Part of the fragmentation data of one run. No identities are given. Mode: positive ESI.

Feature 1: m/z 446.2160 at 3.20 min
strong (>30%): 374.2587 410.2372 412.2335
medium (5-30%): 375.2607 394.1914 411.2386 430.1661
weak (<5%): 413.2386

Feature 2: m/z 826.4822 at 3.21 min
strong (>30%): 156.0797 256.1771 359.1345 383.2834 444.1907 571.2942
medium (5-30%): 116.0438 128.0815 213.1428 243.1559 384.2865 445.1937 572.2972 826.4827

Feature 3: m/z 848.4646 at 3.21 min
strong (>30%): 848.4637
medium (5-30%): 593.2775 708.3443
weak (<5%): 359.1302 412.1620 413.1654 428.2690 444.1902 466.1693 484.1794 594.2792 595.2791 709.3432 710.3507

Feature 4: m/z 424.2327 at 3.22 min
strong (>30%): 356.2268 358.2251 370.2421
medium (5-30%): 120.0765 211.0756 320.2479 334.2651 357.2297 371.2508 388.2582 392.2013 394.2043 396.2472 408.2233

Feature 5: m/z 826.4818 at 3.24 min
strong (>30%): 156.0797 256.1770 383.2834 444.1908 571.2937
medium (5-30%): 116.0435 128.0815 213.1429 243.1556 359.1341 384.2863 445.1942 572.2970 826.4824

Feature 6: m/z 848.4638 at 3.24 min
strong (>30%): 848.4637
medium (5-30%): 593.2756 708.3456
weak (<5%): 222.1321 335.2238 412.1616 444.1933 466.1758 484.1883 537.2513 571.2972 594.2783 709.3432 710.3386

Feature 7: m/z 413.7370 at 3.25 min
strong (>30%): 100.0832 116.0433 182.0436 256.1771 331.1392 383.2822
medium (5-30%): 121.0387 123.0907 154.0484 201.1064 341.2372 359.1364 384.2864 412.1992

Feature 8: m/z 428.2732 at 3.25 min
strong (>30%): 396.2444 428.2711
medium (5-30%): 357.2299 367.2137 397.2516 398.2562
weak (<5%): 105.0425 165.0663

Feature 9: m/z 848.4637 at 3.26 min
strong (>30%): 848.4651
medium (5-30%): 335.2238 593.2747 708.3433
weak (<5%): 222.1329 412.1630 444.1958 483.3168 484.1862 484.3142 537.2421 594.2822 709.3419 710.3529

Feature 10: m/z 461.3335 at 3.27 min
strong (>30%): 136.0514 168.0809 185.1092 323.2233
medium (5-30%): 137.0554 153.0797 169.0847 186.1124 324.2268

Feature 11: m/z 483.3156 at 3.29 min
strong (>30%): 483.3159
medium (5-30%): 345.2061
weak (<5%): 346.2104 481.3016

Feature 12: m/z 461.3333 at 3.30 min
strong (>30%): 136.0511 168.0809 185.1090 323.2229
medium (5-30%): 137.0547 153.0795 169.0841 186.1122 324.2261

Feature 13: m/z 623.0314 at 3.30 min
strong (>30%): 477.9856 540.0042 623.0316
medium (5-30%): 331.9457 351.9516 393.9640 413.9707 415.9667 455.9835 457.9783 475.9900 541.0061 558.0152
weak (<5%): 289.9316

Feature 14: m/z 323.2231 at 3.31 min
strong (>30%): 136.0511 168.0810
medium (5-30%): 108.0528 137.0557 153.0796 169.0855 185.1084
weak (<5%): 69.0359

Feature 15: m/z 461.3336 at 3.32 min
strong (>30%): 136.0511 168.0809 185.1091 323.2230
medium (5-30%): 153.0797 169.0841 186.1121 324.2265
weak (<5%): 137.0546

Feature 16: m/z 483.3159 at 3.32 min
strong (>30%): 483.3159
medium (5-30%): 345.2062
weak (<5%): 343.1900 346.2096 481.3006

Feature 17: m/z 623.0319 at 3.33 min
strong (>30%): 540.0041 623.0315
medium (5-30%): 289.9317 331.9454 351.9521 393.9642 413.9707 415.9664 455.9834 457.9785 475.9907 477.9854 541.0064 558.0146

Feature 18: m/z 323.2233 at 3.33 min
strong (>30%): 136.0515 168.0808
medium (5-30%): 95.0562 121.0755 137.0551 153.0798 169.0834 185.1090 186.1134
weak (<5%): 140.0829

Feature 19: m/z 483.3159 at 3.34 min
strong (>30%): 483.3156
medium (5-30%): 345.2060
weak (<5%): 319.0974 343.1912 346.2099 375.1653 481.3001

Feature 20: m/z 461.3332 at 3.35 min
strong (>30%): 136.0513 168.0808 185.1091 323.2230
medium (5-30%): 153.0796 169.0844 186.1126 324.2264
weak (<5%): 137.0548

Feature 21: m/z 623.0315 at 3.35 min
strong (>30%): 477.9858 540.0041 623.0318
medium (5-30%): 289.9317 331.9453 351.9516 393.9639 413.9718 415.9661 455.9831 475.9905 541.0065 558.0156
weak (<5%): 457.9789

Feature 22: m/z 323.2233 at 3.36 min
strong (>30%): 136.0509 168.0813
medium (5-30%): 108.0536 137.0518 153.0783 169.0851 185.1086

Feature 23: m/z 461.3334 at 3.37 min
strong (>30%): 136.0512 168.0809 185.1090 323.2224
medium (5-30%): 137.0551 153.0794 169.0842 186.1116 324.2258

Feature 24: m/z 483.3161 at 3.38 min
strong (>30%): 483.3155
medium (5-30%): 345.2063
weak (<5%): 263.0327 319.0991 343.1888 346.2096 375.1644 408.2206 410.2190 481.3000

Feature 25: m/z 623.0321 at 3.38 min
strong (>30%): 477.9862 540.0040 623.0314
medium (5-30%): 331.9452 351.9520 393.9637 413.9711 415.9669 455.9828 457.9791 475.9895 541.0073 558.0159
weak (<5%): 289.9318

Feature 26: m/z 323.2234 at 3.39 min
strong (>30%): 136.0511 168.0808
medium (5-30%): 137.0546 153.0835 169.0836 185.1088
weak (<5%): 281.1270

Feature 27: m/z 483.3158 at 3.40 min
strong (>30%): 483.3159
medium (5-30%): 319.0988 345.2066 375.1646 408.2215 481.2995
weak (<5%): 263.0340 343.1910 346.2100 372.2428 409.2242 410.2195 444.1959 446.1943

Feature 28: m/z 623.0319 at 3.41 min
strong (>30%): 477.9855 540.0036 623.0315
medium (5-30%): 289.9311 331.9447 351.9506 393.9637 413.9701 415.9667 455.9828 475.9895 541.0075 558.0144
weak (<5%): 457.9773

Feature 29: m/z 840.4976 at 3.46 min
strong (>30%): 156.0798 270.1936 397.2997 444.1910 571.2933
medium (5-30%): 116.0438 128.0814 213.1431 243.1548 359.1339 398.3033 445.1939 572.2970 840.4982

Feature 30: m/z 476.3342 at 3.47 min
strong (>30%): 161.0748 178.1027 266.1613
medium (5-30%): 122.0336 133.0762 160.0897 179.0876 179.1057 196.1150 356.2494 444.3050 476.3347
weak (<5%): 267.1642 445.3102

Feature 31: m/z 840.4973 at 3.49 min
strong (>30%): 156.0797 270.1937 397.2997 444.1907 571.2943
medium (5-30%): 116.0439 213.1429 243.1555 359.1346 398.3035 445.1937 482.3545 572.2969 840.4965

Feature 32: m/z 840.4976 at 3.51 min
strong (>30%): 156.0797 270.1937 397.2998 444.1907 571.2937
medium (5-30%): 116.0435 128.0816 213.1429 243.1559 359.1346 398.3034 445.1941 572.2957 840.4977

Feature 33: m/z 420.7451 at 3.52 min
strong (>30%): 100.0829 116.0438 182.0439 331.1374
medium (5-30%): 121.0389 137.1087 150.0692 201.1064 243.1565 270.1940 332.1394 359.1331 397.3001 398.3028

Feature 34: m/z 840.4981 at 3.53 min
strong (>30%): 156.0797 270.1935 397.2997 444.1906 571.2939
medium (5-30%): 116.0437 213.1426 243.1557 359.1347 398.3029 445.1937 482.3565 572.2964 840.4969

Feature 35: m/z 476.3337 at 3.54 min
strong (>30%): 161.0743 178.1027
medium (5-30%): 122.0339 133.0772 150.1049 160.0901 179.0898 179.1046 196.1148 266.1628 356.2511 444.3036 476.3347
weak (<5%): 267.1676

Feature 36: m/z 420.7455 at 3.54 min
strong (>30%): 100.0833 116.0440 182.0435 331.1382 397.3007
medium (5-30%): 121.0385 137.1080 154.0452 243.1560 270.1928 318.1805 355.2476 359.1328 360.1372

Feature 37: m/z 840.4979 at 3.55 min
strong (>30%): 156.0798 270.1935 397.2998 444.1907 571.2941
medium (5-30%): 116.0436 128.0821 213.1428 243.1559 359.1345 398.3030 445.1942 572.2969 840.4973

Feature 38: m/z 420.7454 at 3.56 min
strong (>30%): 100.0827 116.0437 182.0441 331.1386
medium (5-30%): 101.0882 121.0395 126.9956 137.1091 201.1066 243.1569 270.1930 332.1433 359.1354 397.2986

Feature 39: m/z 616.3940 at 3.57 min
strong (>30%): 376.2027 616.3934
medium (5-30%): 224.1477 262.1279 377.2039 455.9847 477.9880 503.3082 504.3088 540.0045 558.0144
weak (<5%): 263.1320 393.9646 475.9900

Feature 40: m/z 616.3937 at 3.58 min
strong (>30%): 262.1280 376.2027 616.3930
medium (5-30%): 263.1318 377.2062 477.9882 503.3065 504.3114 540.0042 558.0156
weak (<5%): 362.1850 393.9618 455.9851 475.9886

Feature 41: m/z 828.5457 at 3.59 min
strong (>30%): 222.1327 335.2239
medium (5-30%): 194.1361 196.1148 223.1358 336.2268 448.3120 449.3168 561.3995 562.4030 674.4858
weak (<5%): 675.4868

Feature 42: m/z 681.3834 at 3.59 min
strong (>30%): 681.3838
medium (5-30%): 425.2087
weak (<5%): 251.1139 279.1440 426.2108 439.2263 507.2904 508.2937 616.3917

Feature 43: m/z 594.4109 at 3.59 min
strong (>30%): 224.1481
medium (5-30%): 210.1324 225.1514

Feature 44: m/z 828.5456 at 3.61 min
strong (>30%): 222.1326 335.2237
medium (5-30%): 194.1348 196.1145 223.1355 336.2272 448.3125 449.3158 561.3998 562.4030 674.4865
weak (<5%): 675.4891

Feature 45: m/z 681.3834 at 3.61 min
strong (>30%): 681.3830
medium (5-30%): 425.2094 507.2912
weak (<5%): 251.1116 279.1437 426.2118 427.2157 508.2927

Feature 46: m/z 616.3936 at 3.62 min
strong (>30%): 376.2024 616.3931
medium (5-30%): 262.1282 263.1311 362.1873 377.2057 503.3060 540.0035
weak (<5%): 455.9806 475.9893 477.9849 489.2906 504.3087 558.0158

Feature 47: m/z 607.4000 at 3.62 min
strong (>30%): 114.0642 142.0621 255.1563 453.3385
medium (5-30%): 143.0673 196.1129 227.1617 340.2488 341.2511 454.3324 569.2776
weak (<5%): 86.0638 455.3520

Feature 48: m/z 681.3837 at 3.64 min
strong (>30%): 681.3835
medium (5-30%): 425.2094 507.2913
weak (<5%): 251.1115 279.1450 426.2141 439.2269 508.2939

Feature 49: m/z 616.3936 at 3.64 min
strong (>30%): 262.1285 376.2033 616.3931
medium (5-30%): 362.1863 377.2067 489.2910 503.3055 540.0037
weak (<5%): 263.1314 363.1891 393.9632 477.9863 504.3066 558.0131

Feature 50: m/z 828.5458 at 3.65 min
strong (>30%): 222.1326 335.2238 448.3128
medium (5-30%): 194.1353 196.1151 223.1363 336.2268 449.3154 561.3996 562.4019 674.4874
weak (<5%): 675.4892

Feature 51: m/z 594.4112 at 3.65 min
strong (>30%): 210.1317 224.1488
medium (5-30%): 211.1346 225.1507

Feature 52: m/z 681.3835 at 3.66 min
strong (>30%): 681.3832
medium (5-30%): 425.2091 507.2906
weak (<5%): 251.1120 279.1447 426.2122 427.2180 508.2950

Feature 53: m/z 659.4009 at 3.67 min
strong (>30%): 111.0165 115.0482 143.0466
medium (5-30%): 99.0148 147.0943 155.0845 161.1104 175.0771 193.1038 211.1158 221.1369 225.1332 229.1276 257.1602

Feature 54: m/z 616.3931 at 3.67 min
strong (>30%): 262.1289 362.1865 616.3934
medium (5-30%): 363.1885 376.2017 477.9845 489.2886 503.3081 540.0042 558.0139
weak (<5%): 210.1312 263.1316 377.2065 455.9824

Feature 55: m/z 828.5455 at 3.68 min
strong (>30%): 222.1328 335.2237 448.3108
medium (5-30%): 194.1357 196.1146 223.1348 336.2277 449.3159 561.4008 674.4883

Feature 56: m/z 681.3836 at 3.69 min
strong (>30%): 681.3837
medium (5-30%): 425.2103 426.2140 507.2912
weak (<5%): 251.1119 279.1450 508.2940

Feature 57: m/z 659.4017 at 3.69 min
strong (>30%): 111.0165 115.0484 143.0468 221.1373
medium (5-30%): 99.0150 101.0304 147.0938 161.1114 175.0758 193.1034 207.1200 225.1323 229.1285 257.1611

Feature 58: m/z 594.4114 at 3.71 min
strong (>30%): 210.1317
medium (5-30%): 211.1351 224.1491

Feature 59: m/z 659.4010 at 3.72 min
strong (>30%): 111.0165 115.0483 143.0466
medium (5-30%): 99.0151 101.0306 137.1077 147.0941 161.1108 175.0764 193.1041 221.1367 225.1319 229.1275 257.1609

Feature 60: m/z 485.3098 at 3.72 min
strong (>30%): 161.1101 347.2224 446.3936 464.4055 465.4095 482.4154 483.4186
medium (5-30%): 133.0770 319.0997 342.2534 345.2064 375.1620 447.3990 483.3138

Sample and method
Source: Moorena bouillonii
Acquired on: impact HD
Study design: Crude extracts of field-collected -cultured Moorena bouillonii and related Lyngbya cyanobacteria from many tropical sites were profiled by LC-MS/MS for molecular networking. Samples include QC and analysis blanks; sites include shrimp-associated and non-associated collections.
Sample: setting: Saipan; latitude and longitude as deposited: 15.16 N, 145.70 E; extract: dichloromethane-methanol (2:1); shrimp association: shrimp; material: cyanobacterial biomass
Project: Moorena bouillonii extracts
Repository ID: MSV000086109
